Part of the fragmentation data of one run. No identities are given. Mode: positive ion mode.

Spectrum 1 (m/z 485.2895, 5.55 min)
135.1146 (114) | 147.1214 (225) | 173.1308 (161) | 187.1147 (102) | 205.0717 (105) | 293.1763 (99) | 301.2157 (137) | 311.2552 (96) | 313.2195 (140) | 316.2238 (123) | 419.1810 (307) | 421.2858 (120) | 424.1791 (149) | 442.2079 (99) | 465.2249 (170) | 482.2610 (99) | 483.2582 (216) | 485.2914 (1000)

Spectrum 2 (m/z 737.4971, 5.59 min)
159.0006 (88) | 172.9435 (115) | 271.1529 (98) | 357.1363 (121) | 379.2746 (94) | 410.1885 (94) | 432.3012 (91) | 539.3255 (88) | 563.3216 (178) | 615.2960 (104) | 633.0815 (108) | 657.3506 (239) | 672.7528 (115) | 703.3776 (94) | 717.3357 (108) | 721.0381 (98) | 734.8769 (135) | 737.5019 (1000)

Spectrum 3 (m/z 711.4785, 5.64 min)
97.0806 (52) | 117.0882 (95) | 127.0971 (60) | 131.0704 (1000) | 132.0756 (138) | 153.1240 (51) | 156.1038 (58) | 175.1304 (167) | 192.0828 (57) | 199.1490 (49) | 203.1272 (302) | 233.1770 (100) | 349.2566 (68) | 371.1582 (68) | 384.2689 (51) | 425.3183 (58) | 537.2599 (60) | 709.7277 (57)

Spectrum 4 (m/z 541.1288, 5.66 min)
199.9154 (71) | 213.1570 (99) | 215.1916 (69) | 285.1188 (74) | 320.0798 (67) | 329.1819 (80) | 394.0875 (124) | 423.8254 (76) | 438.1962 (95) | 453.1020 (82) | 456.7176 (97) | 475.2184 (76) | 482.1019 (111) | 484.1143 (105) | 523.3585 (95) | 538.3782 (99) | 539.3767 (128) | 541.1270 (1000)

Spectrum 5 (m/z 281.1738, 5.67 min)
81.0696 (131) | 83.0845 (93) | 98.0981 (93) | 120.0791 (83) | 163.0738 (100) | 175.1517 (83) | 176.0628 (90) | 197.1298 (79) | 201.0488 (100) | 221.1539 (100) | 224.0589 (86) | 235.2375 (83) | 257.1862 (79) | 263.1804 (76) | 264.2362 (103) | 274.9155 (100) | 279.2155 (72) | 281.1747 (1000)

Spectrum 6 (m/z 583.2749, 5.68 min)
119.0874 (62) | 138.0946 (51) | 145.1057 (73) | 196.1339 (165) | 201.1667 (152) | 376.3004 (60) | 388.2887 (74) | 438.3003 (140) | 439.2964 (63) | 456.3073 (79) | 458.3256 (176) | 459.3288 (128) | 463.2278 (89) | 523.2609 (62) | 581.2554 (60) | 581.3047 (101) | 581.3946 (526) | 583.2782 (1000)

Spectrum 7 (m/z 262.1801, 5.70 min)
143.1081 (66) | 145.0602 (66) | 167.1115 (77) | 186.0881 (60) | 188.1063 (47) | 190.1180 (58) | 212.1505 (49) | 219.1753 (96) | 229.1478 (110) | 230.1477 (55) | 244.1716 (592) | 245.1860 (77) | 262.1781 (1000)

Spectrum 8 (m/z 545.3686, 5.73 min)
147.1156 (75) | 150.0702 (102) | 181.1088 (81) | 201.8567 (90) | 217.0429 (99) | 221.1535 (90) | 227.1388 (102) | 253.2083 (87) | 291.1025 (72) | 313.2833 (87) | 338.2355 (78) | 375.2370 (75) | 393.2948 (90) | 423.2840 (93) | 437.1749 (90) | 442.1213 (81) | 543.3721 (108) | 545.3685 (1000)

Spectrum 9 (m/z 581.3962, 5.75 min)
155.1029 (137) | 196.1314 (154) | 201.1643 (102) | 394.3155 (127) | 396.3297 (129) | 409.3050 (119) | 420.2889 (104) | 438.3041 (167) | 439.3155 (109) | 440.3189 (147) | 441.2985 (114) | 456.3086 (152) | 457.3228 (127) | 458.3161 (129) | 520.4045 (95) | 523.2654 (177) | 561.3307 (97) | 581.3973 (1000)

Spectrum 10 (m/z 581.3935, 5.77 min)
117.0901 (55) | 124.0784 (54) | 193.1310 (45) | 194.1201 (50) | 355.2628 (45) | 420.2934 (41) | 438.2990 (147) | 439.3015 (112) | 440.3205 (97) | 444.3130 (76) | 456.3015 (87) | 458.3297 (117) | 459.3326 (101) | 520.4032 (52) | 563.3839 (81) | 564.3860 (45) | 578.3057 (44) | 581.3945 (1000)

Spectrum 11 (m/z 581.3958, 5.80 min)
124.0751 (106) | 193.1324 (90) | 197.1351 (70) | 394.3147 (93) | 438.2998 (315) | 438.9128 (85) | 439.2855 (82) | 440.3135 (239) | 444.3169 (123) | 456.3138 (238) | 458.3252 (585) | 459.3238 (228) | 519.3804 (73) | 534.8441 (82) | 563.3838 (134) | 577.8685 (62) | 579.3851 (138) | 581.3926 (1000)

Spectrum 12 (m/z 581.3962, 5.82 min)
124.0807 (84) | 147.1188 (65) | 193.1345 (60) | 202.1706 (74) | 213.1640 (79) | 396.3330 (69) | 423.2862 (83) | 438.2960 (150) | 439.3174 (68) | 440.3187 (129) | 441.3151 (109) | 456.3154 (156) | 458.3257 (1000) | 459.3319 (229) | 460.3239 (84) | 564.3969 (92) | 565.3943 (68) | 581.3954 (762)

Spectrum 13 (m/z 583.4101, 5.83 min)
126.0908 (61) | 195.1494 (29) | 227.1788 (29) | 378.3126 (46) | 396.3246 (45) | 422.3069 (49) | 423.2970 (31) | 438.3014 (29) | 440.3161 (245) | 441.3198 (39) | 458.3274 (1000) | 459.3304 (292) | 460.3345 (35) | 563.3826 (38) | 565.4078 (69) | 581.2849 (40) | 581.3919 (181) | 583.4114 (926)

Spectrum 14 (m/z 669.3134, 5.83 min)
146.0630 (287) | 155.1021 (287) | 159.1190 (295) | 162.9597 (256) | 183.1383 (271) | 191.8001 (457) | 221.1462 (380) | 227.1768 (1000) | 369.2006 (419) | 489.2457 (411) | 549.2779 (481) | 551.8217 (426) | 588.3013 (302) | 609.2787 (674) | 610.2947 (806) | 620.9132 (287) | 622.3873 (264) | 667.3409 (341)

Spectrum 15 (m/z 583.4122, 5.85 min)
126.0923 (45) | 195.1523 (29) | 196.1344 (32) | 396.3320 (43) | 397.3308 (26) | 438.3039 (26) | 440.3172 (179) | 441.3086 (28) | 442.3060 (21) | 458.2722 (22) | 458.3261 (818) | 459.3317 (238) | 460.3319 (46) | 547.3900 (22) | 565.3946 (42) | 581.2833 (31) | 581.3981 (70) | 583.4129 (1000)

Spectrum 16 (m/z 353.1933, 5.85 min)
79.0544 (60) | 93.0387 (68) | 105.0670 (76) | 121.1021 (65) | 123.1160 (62) | 151.1405 (70) | 173.1304 (73) | 175.1490 (68) | 217.1634 (106) | 228.9141 (79) | 254.0968 (68) | 283.0966 (114) | 292.1506 (89) | 315.0233 (73) | 324.7567 (70) | 331.2993 (135) | 345.1852 (62) | 353.1982 (1000)

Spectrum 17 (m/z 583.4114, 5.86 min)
126.0906 (28) | 196.1338 (34) | 197.1328 (30) | 378.3273 (37) | 379.3177 (28) | 396.3205 (43) | 422.3047 (45) | 440.3164 (106) | 441.3229 (77) | 444.3200 (30) | 458.3284 (781) | 459.3285 (244) | 460.3418 (42) | 534.3518 (28) | 565.3994 (64) | 581.2827 (34) | 581.4004 (50) | 583.4089 (1000)

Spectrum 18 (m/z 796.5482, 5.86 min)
87.0436 (132) | 117.0990 (90) | 125.0394 (84) | 133.0887 (80) | 293.1742 (84) | 363.1346 (84) | 420.2002 (113) | 450.0558 (80) | 473.5062 (87) | 494.1770 (116) | 538.5279 (119) | 670.7197 (97) | 728.9865 (87) | 741.1506 (87) | 776.5430 (103) | 793.5092 (164) | 794.4501 (87) | 796.5521 (1000)

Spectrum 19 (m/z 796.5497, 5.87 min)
87.0449 (44) | 111.0787 (64) | 321.2495 (42) | 393.1386 (40) | 395.1222 (40) | 457.2981 (44) | 467.2705 (44) | 583.3719 (42) | 614.7633 (43) | 639.3843 (54) | 653.4073 (47) | 751.4236 (44) | 758.1399 (42) | 771.0335 (42) | 792.3203 (49) | 792.5792 (61) | 794.2928 (57) | 796.5489 (1000)

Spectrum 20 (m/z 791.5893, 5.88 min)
105.0706 (310) | 117.0917 (1000) | 131.0725 (310) | 175.1392 (469) | 233.1764 (398) | 255.0552 (336) | 291.2107 (372) | 371.1577 (381) | 431.2601 (451) | 618.6407 (301) | 634.3287 (292) | 639.3842 (327) | 693.4667 (354) | 694.4870 (336) | 768.0482 (283) | 773.5615 (398) | 789.3843 (319) | 791.6008 (531)

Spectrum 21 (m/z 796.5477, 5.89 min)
133.0870 (32) | 190.1190 (32) | 215.1781 (38) | 234.1480 (37) | 314.2721 (36) | 321.1118 (39) | 389.2483 (44) | 419.2349 (31) | 426.4046 (36) | 437.2715 (34) | 454.2982 (34) | 476.2841 (56) | 621.7411 (41) | 673.4060 (32) | 694.4347 (30) | 772.1368 (32) | 794.4858 (34) | 796.5483 (1000)

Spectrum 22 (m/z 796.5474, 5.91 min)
190.1179 (21) | 313.2725 (48) | 327.1758 (27) | 338.8870 (25) | 344.4121 (23) | 371.1711 (26) | 371.2513 (25) | 388.7947 (30) | 433.2294 (26) | 437.2710 (23) | 451.3000 (23) | 454.2963 (60) | 681.1985 (21) | 792.5876 (28) | 794.4084 (23) | 794.4897 (28) | 794.7869 (26) | 796.5478 (1000)

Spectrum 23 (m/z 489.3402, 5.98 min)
106.0371 (31) | 135.1138 (29) | 137.0937 (28) | 153.1307 (32) | 158.0793 (27) | 168.0705 (30) | 226.1078 (29) | 295.2424 (30) | 419.1686 (30) | 424.1825 (36) | 425.2698 (29) | 430.3298 (42) | 442.2552 (41) | 457.3488 (42) | 482.8044 (34) | 487.3131 (57) | 487.3633 (28) | 489.3396 (1000)

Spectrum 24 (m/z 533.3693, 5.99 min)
89.0587 (50) | 95.0829 (43) | 146.0947 (47) | 174.0916 (49) | 217.0928 (69) | 227.0461 (40) | 269.1425 (44) | 279.1553 (44) | 281.1285 (49) | 346.7222 (43) | 455.2688 (44) | 471.0910 (48) | 484.0396 (57) | 487.2787 (41) | 515.2347 (56) | 516.2157 (40) | 531.3804 (70) | 533.3652 (1000)

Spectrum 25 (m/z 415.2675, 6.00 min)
121.1020 (55) | 133.0995 (81) | 136.0799 (81) | 145.1025 (59) | 163.1248 (55) | 173.1192 (51) | 177.1632 (51) | 229.1501 (51) | 248.2172 (66) | 297.8534 (51) | 332.6914 (83) | 351.2752 (174) | 352.2914 (79) | 395.1997 (57) | 397.2736 (100) | 398.2837 (59) | 413.3230 (49) | 415.2695 (1000)

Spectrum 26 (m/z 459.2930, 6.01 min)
107.0889 (82) | 123.1197 (110) | 130.0845 (86) | 138.0061 (92) | 146.1279 (106) | 147.1131 (89) | 151.1044 (92) | 177.0945 (96) | 221.1181 (103) | 233.0698 (106) | 397.1638 (103) | 401.2881 (158) | 403.0398 (89) | 425.2278 (92) | 433.1917 (92) | 457.2083 (154) | 457.3466 (92) | 459.2947 (1000)

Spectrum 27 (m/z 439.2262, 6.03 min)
89.0663 (73) | 93.0707 (111) | 97.1004 (69) | 117.0918 (71) | 119.0903 (86) | 175.0258 (71) | 177.1596 (57) | 272.9595 (82) | 299.1332 (69) | 305.2224 (67) | 319.1973 (63) | 320.2977 (76) | 379.2070 (184) | 412.6786 (59) | 423.3089 (59) | 437.2645 (482) | 437.5201 (111) | 439.2311 (1000)

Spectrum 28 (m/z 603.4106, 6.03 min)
175.1534 (80) | 200.0171 (85) | 209.1476 (77) | 266.1568 (82) | 290.2143 (116) | 320.6789 (80) | 423.1221 (85) | 441.2902 (98) | 455.2534 (98) | 470.3044 (93) | 529.1701 (103) | 531.9590 (82) | 574.2998 (80) | 587.3470 (95) | 600.2655 (90) | 601.3871 (95) | 601.4211 (85) | 603.4120 (1000)

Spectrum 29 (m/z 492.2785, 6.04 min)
105.0676 (85) | 125.0615 (96) | 150.1019 (93) | 165.0927 (155) | 177.0965 (85) | 322.1416 (87) | 353.2782 (93) | 403.1555 (104) | 443.2685 (90) | 446.2678 (99) | 467.0307 (90) | 472.1745 (96) | 474.2621 (152) | 474.3992 (96) | 475.2741 (175) | 489.3390 (161) | 490.3440 (90) | 492.2740 (1000)

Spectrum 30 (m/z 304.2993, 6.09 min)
91.0553 (306) | 122.1024 (74) | 211.9801 (77) | 212.2052 (55) | 212.2379 (295) | 213.2374 (80) | 254.2916 (63) | 282.0478 (58) | 298.9158 (118) | 302.3157 (66) | 304.3022 (1000)

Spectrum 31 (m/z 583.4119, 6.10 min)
89.0571 (193) | 197.1310 (99) | 263.1549 (77) | 394.3112 (88) | 396.3241 (303) | 397.3343 (169) | 440.3135 (388) | 458.3278 (430) | 459.3348 (263) | 460.3321 (90) | 461.2601 (96) | 521.4148 (156) | 522.4140 (101) | 539.3592 (127) | 560.2369 (88) | 581.2798 (88) | 581.3705 (184) | 583.4057 (1000)

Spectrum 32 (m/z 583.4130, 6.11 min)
87.0433 (121) | 126.0911 (143) | 145.0998 (126) | 213.1613 (116) | 388.2676 (114) | 396.3286 (494) | 398.3275 (99) | 423.3064 (141) | 440.3117 (163) | 441.3134 (143) | 458.3248 (760) | 459.3314 (165) | 521.4011 (178) | 522.4219 (99) | 538.3565 (301) | 549.3881 (123) | 581.3435 (119) | 583.4089 (1000)

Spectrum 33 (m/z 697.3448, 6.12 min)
79.0544 (89) | 170.0340 (89) | 225.1690 (91) | 269.1609 (91) | 291.2387 (109) | 397.2344 (104) | 457.2491 (138) | 458.2491 (94) | 517.2625 (89) | 577.2260 (94) | 577.3079 (258) | 578.3085 (146) | 637.3190 (164) | 638.3346 (104) | 688.9145 (102) | 694.7737 (91) | 695.3565 (229) | 697.3441 (1000)

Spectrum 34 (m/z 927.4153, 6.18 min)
133.0903 (116) | 155.0820 (109) | 237.1678 (106) | 365.2532 (138) | 426.2664 (109) | 525.2805 (177) | 551.3387 (158) | 558.6177 (122) | 567.2958 (119) | 627.3231 (132) | 735.0316 (122) | 807.3753 (151) | 867.4003 (248) | 868.4997 (129) | 924.0682 (145) | 925.4299 (215) | 925.5827 (109) | 927.4162 (1000)

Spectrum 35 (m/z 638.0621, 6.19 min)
85.1018 (309) | 87.0459 (193) | 89.0598 (918) | 133.0853 (907) | 165.0907 (257) | 166.0930 (450) | 175.0979 (260) | 177.1114 (1000) | 221.1388 (364) | 311.1945 (305) | 377.7469 (216) | 407.2007 (357) | 630.7348 (212) | 631.0668 (338) | 632.3810 (305) | 632.7225 (208) | 636.4171 (591) | 638.0565 (963)

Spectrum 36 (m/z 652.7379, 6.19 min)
87.0447 (261) | 89.0594 (907) | 90.0664 (346) | 117.0928 (242) | 124.0793 (344) | 133.0872 (1000) | 144.0753 (283) | 177.1125 (632) | 188.1044 (236) | 199.1289 (217) | 210.1196 (313) | 273.2220 (176) | 291.2322 (242) | 451.2314 (168) | 495.2589 (198) | 539.2747 (184) | 647.0625 (206) | 650.7488 (247)

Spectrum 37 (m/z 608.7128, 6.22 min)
85.1012 (537) | 89.0603 (999) | 121.0664 (418) | 127.1500 (245) | 133.0851 (1000) | 166.0901 (417) | 177.1121 (557) | 210.1143 (322) | 221.1363 (299) | 232.1297 (288) | 247.2034 (316) | 254.1404 (278) | 291.2308 (268) | 355.2313 (271) | 603.0338 (326) | 606.7185 (253) | 607.0476 (369) | 608.7040 (940)

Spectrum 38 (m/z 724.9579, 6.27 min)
85.1001 (71) | 89.0605 (237) | 121.0639 (81) | 133.0864 (426) | 166.0913 (69) | 177.1107 (129) | 247.2052 (167) | 291.2288 (102) | 335.2598 (106) | 451.2286 (80) | 684.3874 (71) | 714.4808 (63) | 714.9657 (57) | 716.4454 (70) | 716.9429 (82) | 722.4788 (292) | 722.9879 (186) | 724.9595 (1000)

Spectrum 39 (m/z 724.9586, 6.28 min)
85.1023 (60) | 89.0603 (232) | 131.0699 (54) | 133.0866 (290) | 175.0976 (53) | 177.1132 (137) | 199.1261 (57) | 221.1402 (111) | 247.2077 (102) | 265.1624 (57) | 291.2301 (119) | 713.9694 (107) | 714.4725 (99) | 716.4444 (111) | 716.9493 (88) | 722.4806 (363) | 722.9835 (282) | 724.9588 (1000)

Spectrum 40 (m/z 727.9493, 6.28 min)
87.0444 (98) | 89.0606 (316) | 133.0868 (229) | 144.0782 (67) | 175.0975 (90) | 177.1117 (265) | 199.1257 (86) | 221.1414 (122) | 232.1300 (58) | 243.1515 (52) | 247.2068 (112) | 291.2296 (158) | 407.2037 (56) | 716.4482 (59) | 716.9418 (71) | 724.9616 (771) | 725.4637 (1000) | 725.9607 (276)

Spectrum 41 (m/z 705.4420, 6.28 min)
85.0987 (54) | 89.0597 (279) | 133.0869 (268) | 144.0759 (51) | 149.0944 (51) | 155.0985 (69) | 177.1130 (211) | 199.1262 (79) | 221.1413 (60) | 243.1530 (67) | 247.2044 (81) | 291.2326 (203) | 407.2082 (51) | 694.4371 (128) | 694.9302 (184) | 702.3941 (50) | 702.9451 (1000) | 703.4481 (782)

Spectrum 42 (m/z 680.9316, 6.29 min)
85.1014 (76) | 87.0457 (106) | 89.0606 (357) | 121.0653 (75) | 133.0851 (334) | 147.0810 (69) | 165.0957 (79) | 177.1125 (302) | 199.1279 (85) | 221.1380 (120) | 247.2069 (276) | 291.2328 (172) | 670.4384 (94) | 672.4190 (136) | 672.9293 (129) | 678.4579 (300) | 678.9554 (248) | 680.9346 (1000)

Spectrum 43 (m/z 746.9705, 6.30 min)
89.0609 (257) | 121.0645 (78) | 133.0868 (305) | 166.0899 (76) | 177.1116 (223) | 221.1404 (157) | 243.1537 (60) | 247.2054 (136) | 291.2322 (166) | 407.2054 (95) | 451.2316 (80) | 495.2597 (110) | 735.9829 (97) | 736.4764 (99) | 738.9610 (98) | 744.4962 (472) | 745.0009 (301) | 746.9722 (1000)

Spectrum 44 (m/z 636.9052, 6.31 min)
85.1023 (188) | 89.0609 (495) | 131.0704 (197) | 133.0869 (533) | 155.1012 (133) | 165.0896 (176) | 166.0892 (120) | 177.1124 (311) | 199.1233 (160) | 221.1371 (263) | 232.1315 (137) | 247.2061 (143) | 291.2310 (303) | 565.3198 (123) | 628.3911 (122) | 634.4257 (254) | 634.9259 (182) | 636.9080 (1000)

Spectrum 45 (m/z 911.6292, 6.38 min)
103.0395 (37) | 129.0982 (27) | 145.1054 (23) | 168.0018 (17) | 175.1352 (24) | 177.1246 (20) | 267.2185 (21) | 340.7232 (20) | 388.2484 (24) | 491.3072 (22) | 740.5592 (19) | 904.1050 (23) | 907.6767 (46) | 908.0866 (17) | 908.6696 (32) | 909.0654 (34) | 909.4439 (40) | 911.6263 (1000)

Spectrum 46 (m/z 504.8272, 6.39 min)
85.1002 (426) | 89.0610 (1000) | 90.0649 (323) | 121.0678 (400) | 127.1499 (361) | 133.0901 (381) | 177.1134 (252) | 210.1235 (290) | 211.1162 (226) | 232.1338 (252) | 290.6884 (258) | 433.7462 (562) | 456.3494 (632) | 457.3594 (310) | 493.8335 (252) | 496.3170 (658) | 502.3440 (665) | 502.7798 (239)

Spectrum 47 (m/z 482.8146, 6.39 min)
121.0638 (624) | 127.1511 (299) | 144.0773 (273) | 145.0743 (308) | 165.0907 (291) | 188.1021 (649) | 209.1107 (342) | 222.1580 (316) | 243.1299 (282) | 247.2085 (1000) | 264.2457 (273) | 291.2366 (410) | 435.2261 (385) | 451.2380 (385) | 462.9597 (291) | 474.7950 (496) | 477.0527 (325) | 481.2791 (761)

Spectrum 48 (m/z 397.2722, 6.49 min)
95.9176 (66) | 133.0797 (53) | 133.1019 (49) | 143.0162 (39) | 163.1473 (45) | 167.0825 (39) | 186.0867 (43) | 231.1780 (55) | 271.1523 (164) | 279.1813 (41) | 299.1663 (37) | 302.2206 (41) | 304.0401 (37) | 316.2224 (45) | 375.2633 (49) | 377.2949 (37) | 379.3106 (64) | 397.2776 (1000)

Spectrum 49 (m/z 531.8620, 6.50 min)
87.0454 (251) | 89.0606 (896) | 133.0871 (827) | 155.1029 (299) | 166.0893 (190) | 188.1034 (195) | 209.1169 (212) | 221.1388 (190) | 232.1262 (273) | 254.1488 (221) | 257.2440 (390) | 272.1979 (190) | 289.1664 (234) | 298.6895 (216) | 439.2569 (229) | 523.3508 (550) | 523.8487 (489) | 531.8555 (1000)

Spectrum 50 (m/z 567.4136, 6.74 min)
85.1032 (124) | 103.0436 (96) | 133.0872 (96) | 135.1290 (99) | 165.0908 (102) | 210.0606 (102) | 285.8503 (121) | 385.2764 (99) | 401.9066 (105) | 424.3186 (344) | 425.3346 (237) | 430.3304 (91) | 442.3647 (94) | 443.3468 (83) | 444.3417 (292) | 565.3102 (130) | 565.3756 (292) | 567.4171 (1000)

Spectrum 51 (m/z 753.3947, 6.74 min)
99.0824 (82) | 121.1029 (139) | 136.9872 (126) | 141.0795 (82) | 190.1194 (114) | 201.1657 (84) | 241.1910 (144) | 315.7263 (104) | 324.9678 (87) | 513.3165 (94) | 631.3816 (106) | 671.3569 (84) | 691.4025 (99) | 693.3859 (290) | 695.4028 (102) | 751.4271 (235) | 751.5257 (735) | 753.4017 (1000)

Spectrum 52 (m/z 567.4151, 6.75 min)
133.0867 (125) | 138.0927 (112) | 147.1172 (106) | 168.1042 (91) | 221.1389 (88) | 286.2140 (82) | 343.2234 (95) | 424.3240 (99) | 425.3240 (88) | 426.3422 (116) | 430.3312 (183) | 442.3293 (224) | 444.3614 (88) | 549.4158 (129) | 563.8633 (136) | 565.2954 (93) | 565.3775 (99) | 567.4199 (1000)

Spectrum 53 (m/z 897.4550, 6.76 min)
164.9286 (156) | 192.0731 (110) | 279.0178 (100) | 319.2419 (133) | 452.2165 (126) | 471.3386 (103) | 597.3415 (159) | 655.3474 (169) | 657.3632 (106) | 717.3900 (106) | 777.3929 (252) | 797.4973 (123) | 837.4179 (326) | 838.4549 (113) | 839.4223 (110) | 895.4455 (136) | 895.6120 (136) | 897.4437 (1000)

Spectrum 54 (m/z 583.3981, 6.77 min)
103.0228 (130) | 133.0871 (118) | 183.2207 (89) | 253.1596 (86) | 276.1536 (86) | 279.2045 (86) | 357.2378 (95) | 401.2641 (257) | 461.2805 (274) | 462.2876 (190) | 463.3129 (104) | 472.7654 (109) | 483.3579 (101) | 521.3125 (337) | 576.1208 (89) | 580.8883 (92) | 581.3255 (1000) | 583.4050 (190)

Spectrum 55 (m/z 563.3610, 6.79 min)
89.0589 (183) | 133.0880 (202) | 138.0882 (129) | 177.1119 (124) | 188.1063 (112) | 210.1135 (96) | 212.1357 (110) | 269.2467 (90) | 424.3289 (270) | 435.0482 (98) | 444.3490 (205) | 472.3133 (101) | 532.4163 (96) | 552.3682 (126) | 560.8947 (124) | 561.3597 (149) | 561.3896 (169) | 563.3571 (1000)

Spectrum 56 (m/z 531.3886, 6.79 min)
102.0681 (41) | 124.0812 (54) | 127.1479 (48) | 166.0898 (47) | 167.1135 (42) | 177.1114 (51) | 187.1184 (42) | 199.1220 (51) | 210.1118 (50) | 286.2191 (55) | 342.9050 (45) | 355.2825 (44) | 376.2337 (47) | 428.2183 (50) | 494.3575 (52) | 528.0573 (42) | 529.3702 (42) | 531.3818 (1000)

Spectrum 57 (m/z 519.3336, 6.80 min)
83.0923 (47) | 89.0599 (83) | 133.0878 (179) | 177.1069 (76) | 210.1071 (40) | 265.1680 (40) | 301.2202 (52) | 317.0809 (39) | 345.2510 (52) | 348.8685 (41) | 350.2378 (38) | 377.2124 (63) | 417.2440 (77) | 419.2189 (40) | 508.3337 (51) | 508.8463 (57) | 517.3802 (124) | 519.3321 (1000)

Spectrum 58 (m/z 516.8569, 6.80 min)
87.0384 (294) | 89.0594 (1000) | 117.0904 (434) | 175.1274 (265) | 177.1144 (647) | 199.1272 (272) | 210.1190 (493) | 221.1382 (360) | 243.1568 (272) | 291.2109 (323) | 301.7203 (272) | 379.2777 (287) | 389.2723 (279) | 417.2428 (338) | 505.6790 (279) | 505.8975 (287) | 508.3406 (824) | 508.8608 (287)

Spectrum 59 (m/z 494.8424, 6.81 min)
89.0595 (1000) | 133.0865 (700) | 144.0759 (309) | 155.1028 (189) | 166.0928 (245) | 177.1145 (335) | 183.0930 (227) | 188.1055 (395) | 392.7490 (249) | 395.2249 (506) | 395.7255 (322) | 406.2365 (223) | 435.2642 (356) | 483.8424 (227) | 486.3223 (670) | 486.8277 (343) | 492.3235 (322) | 493.3119 (266)

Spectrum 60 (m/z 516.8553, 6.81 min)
81.0313 (168) | 89.0602 (297) | 101.0933 (252) | 117.0921 (297) | 133.0842 (1000) | 135.0821 (178) | 177.1116 (218) | 210.1209 (233) | 230.0311 (282) | 254.1456 (272) | 271.2705 (168) | 298.0209 (168) | 313.2057 (248) | 330.6981 (188) | 508.2874 (198) | 508.3447 (322) | 513.3886 (248) | 516.8516 (599)

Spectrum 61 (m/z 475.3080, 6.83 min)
89.0585 (148) | 133.0852 (217) | 144.0799 (57) | 166.0921 (54) | 177.1133 (90) | 183.2098 (46) | 188.1023 (43) | 210.1125 (54) | 232.1285 (43) | 251.0463 (39) | 254.1421 (81) | 307.1101 (39) | 373.2164 (85) | 419.2435 (55) | 464.3198 (153) | 464.8144 (51) | 473.2811 (41) | 475.3072 (1000)

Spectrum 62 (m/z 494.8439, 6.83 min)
89.0633 (1000) | 133.0848 (786) | 166.0923 (868) | 177.1116 (653) | 188.1043 (571) | 254.1480 (622) | 297.1507 (449) | 301.2231 (561) | 345.2567 (388) | 375.0734 (561) | 376.2483 (429) | 395.2226 (378) | 435.2686 (418) | 483.8646 (480) | 486.3231 (918) | 486.3850 (541) | 486.8362 (684) | 493.2971 (612)

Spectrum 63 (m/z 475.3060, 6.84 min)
85.1026 (39) | 89.0582 (128) | 90.0641 (45) | 97.1020 (37) | 133.0875 (127) | 177.1113 (87) | 188.1027 (154) | 233.1784 (41) | 251.0452 (40) | 279.1997 (48) | 307.1068 (59) | 315.0732 (40) | 373.7077 (41) | 419.2361 (43) | 464.3144 (97) | 473.2750 (63) | 473.3833 (41) | 475.3098 (1000)

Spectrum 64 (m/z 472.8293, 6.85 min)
89.0601 (868) | 133.0849 (625) | 144.0776 (431) | 166.0891 (410) | 177.1127 (507) | 210.1191 (465) | 232.1352 (361) | 243.1508 (278) | 297.1630 (292) | 307.1135 (340) | 329.1874 (347) | 347.2746 (257) | 363.1798 (465) | 373.2252 (1000) | 373.7198 (396) | 419.2389 (389) | 461.8441 (361) | 464.3173 (507)

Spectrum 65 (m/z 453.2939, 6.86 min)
89.0590 (121) | 122.0200 (70) | 124.0836 (123) | 133.0851 (209) | 144.0795 (66) | 210.1171 (123) | 257.2267 (57) | 265.1890 (87) | 275.2359 (70) | 318.2323 (61) | 349.3066 (87) | 352.2024 (61) | 362.7060 (76) | 366.9109 (68) | 429.2798 (78) | 442.8039 (127) | 443.3127 (76) | 453.2916 (1000)

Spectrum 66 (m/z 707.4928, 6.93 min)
80.0031 (8) | 156.0815 (9) | 184.0746 (10) | 187.1029 (8) | 216.1823 (8) | 242.2852 (20) | 248.2064 (8) | 289.2587 (9) | 355.2557 (9) | 516.0915 (8) | 564.0328 (8) | 636.3702 (9) | 666.8994 (9) | 668.4874 (8) | 687.5142 (24) | 704.5411 (16) | 705.5500 (11) | 707.4919 (1000)

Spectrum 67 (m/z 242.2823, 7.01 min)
85.0993 (31) | 86.1051 (12) | 97.0975 (7) | 135.9353 (11) | 173.1115 (10) | 206.1976 (6) | 214.1062 (10) | 224.0973 (9) | 229.8473 (10) | 238.0407 (7) | 242.2840 (1000)

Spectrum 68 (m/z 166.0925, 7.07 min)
83.0598 (87) | 84.0474 (143) | 96.0832 (143) | 109.0388 (143) | 124.0879 (1000) | 125.0889 (147) | 148.0786 (83)

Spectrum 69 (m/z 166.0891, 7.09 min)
84.0410 (62) | 107.0455 (84) | 120.0696 (84) | 124.0859 (1000) | 125.0731 (71) | 126.0632 (59) | 148.0846 (80)

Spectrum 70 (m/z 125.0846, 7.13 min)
83.0606 (1000)

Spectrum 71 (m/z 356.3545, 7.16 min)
79.0214 (69) | 83.0867 (71) | 97.0987 (167) | 100.0778 (207) | 125.1609 (123) | 127.1476 (81) | 136.1206 (71) | 149.1319 (71) | 290.2560 (76) | 313.2933 (123) | 321.3185 (387) | 331.3000 (416) | 332.3056 (113) | 333.2942 (116) | 338.3412 (1000) | 339.3438 (421) | 354.3179 (111) | 356.3568 (96)

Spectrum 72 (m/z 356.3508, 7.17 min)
97.1018 (122) | 111.1177 (114) | 121.0998 (116) | 127.0943 (67) | 135.1238 (72) | 181.1403 (78) | 181.1675 (105) | 189.1703 (65) | 247.2432 (67) | 309.7406 (95) | 313.2932 (130) | 314.2875 (105) | 321.3118 (204) | 331.3013 (282) | 332.3058 (230) | 338.3445 (1000) | 339.3440 (208) | 354.3129 (124)

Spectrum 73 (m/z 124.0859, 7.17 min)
82.0643 (19) | 90.9491 (20) | 107.0611 (23) | 124.0866 (1000)

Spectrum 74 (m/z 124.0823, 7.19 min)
107.0581 (1000)

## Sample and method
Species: Homo sapiens
MS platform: maXis impact HD
Preparation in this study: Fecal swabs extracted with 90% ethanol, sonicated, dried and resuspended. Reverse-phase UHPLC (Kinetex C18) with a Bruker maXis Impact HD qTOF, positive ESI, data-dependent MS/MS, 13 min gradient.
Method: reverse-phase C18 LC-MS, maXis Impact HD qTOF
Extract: 90% ethanol-water
Material: stool (fecal swab)
Dataset: American Gut Phase 1 - Metabolomics
MassIVE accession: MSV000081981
